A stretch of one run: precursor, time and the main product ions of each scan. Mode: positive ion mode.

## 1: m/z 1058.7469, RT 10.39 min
133.087: 83, 283.265: 462, 284.269: 90, 307.265: 52, 309.281: 999,
310.284: 221

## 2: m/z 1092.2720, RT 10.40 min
133.087: 53, 265.254: 41, 283.265: 197, 284.268: 41, 307.265: 44,
309.281: 999, 310.284: 222

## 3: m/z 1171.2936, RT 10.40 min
133.087: 57, 283.266: 430, 284.269: 84, 309.281: 999, 310.284: 228,
311.290: 40, 1168.317: 52, 1168.819: 73, 1169.312: 57, 1171.293: 280

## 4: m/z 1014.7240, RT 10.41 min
133.087: 57, 265.255: 57, 281.251: 61, 283.265: 408, 284.268: 72,
307.263: 74, 309.281: 999, 310.285: 217, 1014.718: 45

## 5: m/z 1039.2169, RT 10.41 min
133.087: 62, 265.256: 41, 283.265: 394, 284.268: 70, 307.266: 49,
309.281: 999, 310.284: 214, 311.291: 50, 1037.706: 83, 1039.217: 257

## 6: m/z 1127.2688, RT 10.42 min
133.087: 63, 283.265: 356, 284.269: 73, 309.280: 999, 310.284: 221,
1124.287: 49, 1124.789: 62, 1125.292: 52, 1127.269: 250

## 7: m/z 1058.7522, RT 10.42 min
133.087: 74, 283.265: 472, 284.268: 99, 307.264: 61, 309.281: 999,
310.284: 215, 1058.749: 41

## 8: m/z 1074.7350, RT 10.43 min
133.086: 45, 265.255: 46, 283.265: 282, 284.268: 53, 307.265: 43,
309.280: 999, 310.284: 225, 1071.249: 53, 1071.756: 41, 1072.733: 64,
1073.230: 83, 1074.739: 136

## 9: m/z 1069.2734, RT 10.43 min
133.087: 54, 265.254: 45, 283.265: 272, 284.268: 49, 307.265: 62,
309.281: 999, 310.284: 213

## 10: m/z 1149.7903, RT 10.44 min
133.087: 55, 283.265: 362, 284.268: 69, 309.281: 999, 310.284: 223,
1146.302: 40, 1146.800: 59, 1147.304: 44, 1149.785: 189

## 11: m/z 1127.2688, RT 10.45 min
133.087: 53, 283.265: 394, 284.268: 87, 309.281: 999, 310.283: 205,
1124.290: 43, 1124.788: 56, 1125.291: 48, 1127.271: 268

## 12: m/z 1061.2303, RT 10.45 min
133.087: 50, 283.265: 467, 284.269: 84, 307.266: 56, 309.280: 999,
310.284: 230, 311.288: 42, 1058.245: 40, 1058.749: 42, 1059.250: 47,
1059.724: 92, 1061.229: 279

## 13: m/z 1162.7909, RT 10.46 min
133.087: 47, 283.265: 142, 309.280: 999, 310.284: 231, 1159.304: 64,
1159.808: 79, 1160.311: 54, 1160.807: 41, 1162.790: 220

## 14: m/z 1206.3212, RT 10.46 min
133.086: 60, 283.265: 123, 309.281: 999, 310.284: 224, 1203.332: 58,
1203.838: 75, 1204.341: 69, 1206.317: 285

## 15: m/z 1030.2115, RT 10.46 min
265.253: 68, 283.265: 258, 284.270: 44, 307.264: 67, 309.281: 999,
310.284: 203, 311.289: 43, 1026.213: 43, 1026.708: 59, 1027.222: 41,
1027.727: 49, 1028.703: 131, 1030.210: 182

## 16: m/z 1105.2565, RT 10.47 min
133.087: 54, 283.265: 358, 284.269: 71, 309.281: 999, 310.284: 221,
1102.277: 42, 1102.775: 52, 1103.277: 42, 1105.256: 278

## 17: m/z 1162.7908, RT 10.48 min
133.087: 49, 283.265: 151, 309.281: 999, 310.284: 241, 1159.305: 64,
1159.809: 74, 1160.312: 55, 1162.793: 215

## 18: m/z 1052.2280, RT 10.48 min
133.086: 52, 265.254: 47, 283.265: 230, 284.268: 48, 307.264: 61,
309.280: 999, 310.284: 230, 311.290: 41, 1048.218: 49, 1048.725: 71,
1049.236: 49, 1049.738: 48, 1050.719: 81, 1052.222: 227

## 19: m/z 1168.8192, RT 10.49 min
133.087: 74, 283.264: 469, 284.268: 73, 309.280: 999, 310.284: 198,
1168.819: 46

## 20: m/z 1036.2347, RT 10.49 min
133.087: 45, 265.255: 45, 281.249: 47, 283.265: 466, 284.268: 103,
307.264: 62, 309.281: 999, 310.285: 224, 311.290: 46

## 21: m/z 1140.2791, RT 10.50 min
133.087: 49, 283.265: 129, 309.281: 999, 310.284: 231, 311.287: 41,
1137.293: 53, 1137.796: 66, 1138.299: 49, 1140.276: 291

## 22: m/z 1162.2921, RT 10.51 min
133.087: 44, 283.265: 143, 309.281: 999, 310.284: 229, 1159.306: 67,
1159.810: 68, 1160.312: 59, 1162.290: 290

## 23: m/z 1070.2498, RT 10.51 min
133.087: 58, 265.255: 48, 283.265: 247, 284.268: 42, 307.265: 56,
309.281: 999, 310.284: 205, 1070.240: 76

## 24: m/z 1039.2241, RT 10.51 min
133.086: 42, 265.255: 42, 281.252: 41, 283.265: 432, 284.267: 76,
307.266: 66, 309.281: 999, 310.284: 263, 311.288: 49, 1036.729: 55,
1037.706: 120, 1039.217: 292

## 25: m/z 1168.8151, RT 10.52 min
133.087: 70, 177.113: 46, 283.265: 444, 284.268: 92, 309.281: 999,
310.284: 210, 1168.818: 54

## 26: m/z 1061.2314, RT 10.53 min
133.087: 48, 283.265: 394, 284.268: 82, 307.266: 53, 309.281: 999,
310.285: 241, 1058.246: 46, 1059.725: 79, 1061.230: 264

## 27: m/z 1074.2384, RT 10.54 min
133.086: 51, 283.265: 222, 284.268: 45, 307.266: 53, 309.281: 999,
310.285: 221, 1070.234: 45, 1070.738: 72, 1071.245: 43, 1071.751: 45,
1072.733: 82, 1074.238: 219

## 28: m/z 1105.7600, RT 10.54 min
133.086: 50, 283.265: 346, 284.269: 68, 309.281: 999, 310.284: 224,
1102.775: 53, 1104.251: 41, 1105.757: 219

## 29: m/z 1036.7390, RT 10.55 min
133.087: 70, 265.256: 50, 281.250: 40, 283.265: 450, 284.269: 99,
307.266: 55, 309.281: 999, 310.284: 228

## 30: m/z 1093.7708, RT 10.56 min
133.087: 56, 283.265: 163, 284.268: 42, 307.265: 47, 309.281: 999,
310.284: 215, 1091.745: 56, 1092.253: 62, 1093.773: 42

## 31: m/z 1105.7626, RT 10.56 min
133.087: 49, 283.265: 363, 284.269: 71, 309.281: 999, 310.284: 213,
1102.773: 55, 1103.274: 42, 1105.757: 216

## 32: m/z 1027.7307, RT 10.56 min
133.086: 63, 265.255: 46, 283.265: 202, 307.266: 79, 309.281: 999,
310.284: 194, 1025.706: 84, 1026.215: 90

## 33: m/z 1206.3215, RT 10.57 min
133.086: 47, 283.265: 111, 309.281: 999, 310.284: 236, 1203.335: 67,
1203.840: 74, 1204.339: 67, 1206.319: 296

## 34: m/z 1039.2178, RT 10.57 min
133.088: 62, 265.256: 44, 283.265: 412, 284.270: 78, 307.264: 68,
309.281: 999, 310.284: 249, 1036.237: 47, 1036.736: 51, 1037.708: 123,
1039.214: 282

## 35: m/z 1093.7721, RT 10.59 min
133.087: 48, 283.265: 162, 307.265: 47, 309.281: 999, 310.284: 237,
1091.747: 60, 1092.251: 72, 1093.771: 49

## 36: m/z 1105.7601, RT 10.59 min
133.087: 44, 283.265: 338, 284.269: 74, 309.281: 999, 310.284: 216,
1102.275: 42, 1102.774: 59, 1103.280: 41, 1104.247: 42, 1105.758: 202

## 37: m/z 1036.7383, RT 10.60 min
133.086: 52, 265.255: 46, 281.248: 47, 283.266: 434, 284.269: 87,
307.264: 53, 309.281: 999, 310.283: 179

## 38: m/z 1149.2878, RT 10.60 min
133.087: 81, 283.265: 356, 284.269: 74, 309.281: 999, 310.284: 234,
1146.297: 52, 1146.801: 59, 1147.301: 46, 1149.283: 287

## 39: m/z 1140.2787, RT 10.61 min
133.087: 48, 283.265: 120, 309.281: 999, 310.284: 224, 311.288: 41,
1136.779: 42, 1137.292: 59, 1137.795: 68, 1138.296: 57, 1140.277: 310

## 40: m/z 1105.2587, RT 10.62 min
133.087: 41, 283.265: 345, 284.269: 77, 309.280: 999, 310.284: 215,
311.289: 41, 1102.274: 49, 1102.774: 57, 1103.278: 43, 1105.255: 301

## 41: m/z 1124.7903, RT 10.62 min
133.087: 74, 283.265: 380, 284.269: 81, 309.280: 999, 310.283: 225,
1124.791: 51

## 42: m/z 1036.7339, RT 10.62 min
133.087: 66, 281.249: 42, 283.266: 432, 284.268: 68, 307.265: 57,
309.281: 999, 310.284: 219

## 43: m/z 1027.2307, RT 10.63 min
133.087: 56, 265.254: 51, 283.265: 219, 284.268: 54, 307.265: 80,
309.281: 999, 310.284: 213, 1025.702: 70

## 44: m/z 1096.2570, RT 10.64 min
133.087: 46, 265.254: 44, 283.266: 191, 309.281: 999, 310.284: 224,
1092.249: 41, 1092.752: 48, 1093.263: 59, 1093.768: 59, 1094.271: 42,
1094.749: 62, 1096.249: 257

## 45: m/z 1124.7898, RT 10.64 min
133.087: 63, 283.266: 397, 284.269: 77, 309.281: 999, 310.284: 202,
1124.785: 51

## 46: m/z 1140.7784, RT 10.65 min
133.086: 42, 283.265: 149, 309.281: 999, 310.284: 239, 1137.292: 71,
1137.794: 90, 1138.298: 55, 1138.790: 44, 1139.278: 48, 1140.778: 247

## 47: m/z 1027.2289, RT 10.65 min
133.086: 56, 265.254: 54, 283.265: 226, 284.267: 50, 307.264: 66,
309.281: 999, 310.285: 212, 1025.701: 99

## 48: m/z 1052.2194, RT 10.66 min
133.086: 44, 265.255: 49, 283.265: 227, 307.266: 53, 309.281: 999,
310.284: 210, 1048.222: 50, 1048.725: 74, 1049.233: 55, 1049.737: 49,
1050.718: 105, 1052.225: 237

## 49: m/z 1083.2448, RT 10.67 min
133.087: 54, 283.265: 413, 284.268: 81, 309.281: 999, 310.285: 253,
1080.264: 46, 1080.761: 67, 1081.739: 57, 1083.244: 301

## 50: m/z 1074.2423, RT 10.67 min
133.087: 49, 265.254: 40, 283.265: 250, 284.270: 41, 309.281: 999,
310.284: 234, 1070.238: 49, 1070.737: 67, 1071.247: 51, 1071.754: 52,
1072.732: 82, 1074.236: 229

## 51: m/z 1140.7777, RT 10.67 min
133.087: 45, 265.254: 41, 283.266: 136, 309.281: 999, 310.284: 210,
1137.295: 53, 1137.800: 61, 1138.301: 44, 1138.783: 42, 1140.780: 254

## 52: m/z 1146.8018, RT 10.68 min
133.087: 68, 283.265: 414, 284.268: 82, 309.281: 999, 310.285: 208,
1146.796: 49

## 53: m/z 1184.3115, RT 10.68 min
133.086: 40, 283.265: 134, 309.281: 999, 310.285: 221, 1181.324: 64,
1181.820: 63, 1182.322: 54, 1184.304: 310

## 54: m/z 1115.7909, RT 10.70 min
133.087: 44, 283.265: 129, 309.281: 999, 310.285: 222, 1113.763: 41,
1114.264: 53, 1115.786: 48

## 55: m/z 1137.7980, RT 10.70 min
283.265: 100, 309.281: 999, 310.284: 217, 1135.773: 45, 1136.275: 57,
1137.797: 54

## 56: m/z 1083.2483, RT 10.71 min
133.087: 45, 265.255: 42, 283.265: 419, 284.268: 77, 309.281: 999,
310.284: 239, 1080.260: 56, 1080.760: 51, 1081.267: 45, 1081.734: 64,
1083.243: 348

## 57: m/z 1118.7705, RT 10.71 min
133.088: 48, 265.255: 44, 283.265: 150, 309.281: 999, 310.284: 209,
1115.277: 65, 1115.783: 68, 1116.285: 55, 1116.762: 51, 1117.263: 52,
1118.766: 248

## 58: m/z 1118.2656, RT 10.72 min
133.088: 41, 283.266: 152, 309.281: 999, 310.284: 250, 1115.281: 54,
1115.779: 59, 1116.288: 44, 1116.764: 44, 1118.265: 323

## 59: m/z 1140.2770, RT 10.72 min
133.087: 49, 283.266: 123, 309.281: 999, 310.285: 230, 1136.774: 40,
1137.291: 64, 1137.799: 72, 1138.297: 57, 1140.276: 362

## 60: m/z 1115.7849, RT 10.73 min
133.087: 54, 283.265: 112, 309.281: 999, 310.284: 216, 1113.758: 45,
1114.262: 68, 1115.780: 44

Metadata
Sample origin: Leptospira
Mass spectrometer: maXis
Study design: Leptospira were grown in two media, EMJH and a minimal medium (MM), and extracted at different culture volumes to optimize extraction. Metabolite profiles are compared across media and volumes, with blank injections as controls.
This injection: method: C18 RP-UHPLC, maXis Impact, positive mode; extract: 20 mL culture volume extracted; medium: minimal medium (MM)
Tags: seed grants, leptospira
